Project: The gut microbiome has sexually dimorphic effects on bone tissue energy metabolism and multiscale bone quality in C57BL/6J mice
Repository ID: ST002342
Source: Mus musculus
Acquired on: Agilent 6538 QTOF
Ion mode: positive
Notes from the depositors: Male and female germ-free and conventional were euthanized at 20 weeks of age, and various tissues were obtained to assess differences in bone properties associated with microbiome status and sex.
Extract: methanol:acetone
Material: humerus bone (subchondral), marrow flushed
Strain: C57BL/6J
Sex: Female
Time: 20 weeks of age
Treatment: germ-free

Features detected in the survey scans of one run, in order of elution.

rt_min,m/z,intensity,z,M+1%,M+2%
7.95,147.108,2.1e3,-,-,-
7.95,110.970,1.6e3,-,-,-
7.98,238.997,4.4e3,-,-,-
7.98,288.918,2.7e3,-,-,-
7.98,223.030,1.7e3,-,-,-
8.00,110.941,4.8e3,-,-,-
8.00,120.933,3.9e3,-,-,-
8.00,132.075,1.4e3,-,-,-
8.04,124.256,1.4e3,-,-,-
8.07,197.886,2.2e3,-,-,-
8.07,102.923,1.5e3,-,-,-
8.09,116.947,3.2e3,-,-,-
8.09,245.013,2.8e3,-,-,-
8.09,117.957,1.8e3,-,-,-
8.09,736.406,1.6e3,-,-,-
8.09,124.307,1.4e3,-,-,-
8.11,217.103,3.6e3,-,-,-
8.11,226.152,2.9e3,-,-,-
8.11,110.956,2.1e3,-,-,-
8.11,124.202,1.6e3,-,-,-
8.11,130.155,1.5e3,-,-,-
8.13,126.997,1.6e3,-,-,-
8.13,257.242,1.6e3,-,-,-
8.13,114.936,1.3e3,-,-,-
8.16,122.141,1.4e3,-,-,-
8.20,100.928,3.8e3,-,-,-
8.20,238.997,2.5e3,-,-,-
8.20,111.965,1.9e3,-,-,-
8.20,124.315,1.1e3,-,-,-
8.23,113.935,4.4e3,-,-,-
8.23,246.857,3.4e3,-,-,-
8.23,126.089,1.9e3,-,-,-
8.23,324.886,1.7e3,-,-,-
8.23,124.284,1.4e3,-,-,-
8.25,513.610,3.4e3,-,-,-
8.25,158.946,2.5e3,-,-,-
8.25,295.147,2.0e3,-,-,-
8.25,334.841,1.4e3,-,-,-
8.27,161.977,1.8e3,-,-,-
8.29,115.956,6.0e3,-,-,-
8.29,166.128,2.9e3,-,-,-
8.32,104.954,2.3e3,-,-,-
8.32,213.886,2.0e3,-,-,-
8.34,178.884,2.8e3,-,-,-
8.34,109.987,2.8e3,-,-,-
8.34,124.183,1.4e3,-,-,-
8.36,194.932,1.3e3,-,-,-
8.38,139.100,2.7e3,-,-,-
8.38,126.997,1.9e3,-,-,-
8.38,295.188,1.8e3,-,-,-
8.38,305.148,1.5e3,-,-,-
8.38,124.229,1.4e3,-,-,-
8.41,139.117,2.0e3,-,-,-
8.43,217.097,3.9e3,-,-,-
8.43,413.261,1.8e3,-,-,-
8.45,527.951,5.1e3,3,93,-
8.45,272.873,1.4e3,-,-,-
8.45,278.892,1.3e3,-,-,-
8.47,124.315,1.2e3,-,-,-
8.50,123.007,2.3e3,-,-,-
8.52,221.874,1.7e3,-,-,-
8.52,132.099,1.4e3,-,-,-
8.54,206.885,1.2e3,-,-,-
8.57,214.136,3.0e3,-,-,-
8.57,124.183,1.6e3,-,-,-
8.57,182.958,1.5e3,-,-,-
8.59,139.104,3.2e3,-,-,-
8.59,111.965,1.9e3,-,-,-
8.59,161.101,1.5e3,-,-,-
8.61,542.627,5.1e3,3,75,-
8.61,113.935,3.4e3,-,-,-
8.61,139.100,3.2e3,-,-,-
8.61,161.977,1.4e3,-,-,-
8.63,116.951,2.1e3,-,-,-
8.63,144.927,1.9e3,-,-,-
8.63,172.861,1.8e3,-,-,-
8.63,117.957,1.3e3,-,-,-
8.63,124.264,1.3e3,-,-,-
8.66,128.948,3.3e3,-,-,-
8.66,128.956,3.2e3,-,-,-
8.66,120.907,1.6e3,-,-,-
8.66,124.311,1.3e3,-,-,-
8.66,124.299,1.2e3,-,-,-
8.68,113.939,3.1e3,-,-,-
8.68,324.886,1.6e3,-,-,-
8.68,130.155,1.4e3,-,-,-
8.68,198.121,1.3e3,-,-,-
8.70,120.964,5.9e3,-,-,-
8.70,115.960,4.4e3,-,-,-
8.70,204.889,3.6e3,-,-,-
8.70,158.959,2.3e3,-,-,-
8.70,112.939,1.3e3,-,-,-
8.75,120.078,1.9e3,-,-,-
8.75,413.261,1.3e3,-,-,-
8.77,120.903,1.7e3,-,-,-
8.77,124.291,1.2e3,-,-,-
8.79,557.299,5.0e3,3,72,-
8.82,217.103,4.0e3,-,-,-
8.82,149.935,1.5e3,-,-,-
8.82,136.069,1.3e3,-,-,-
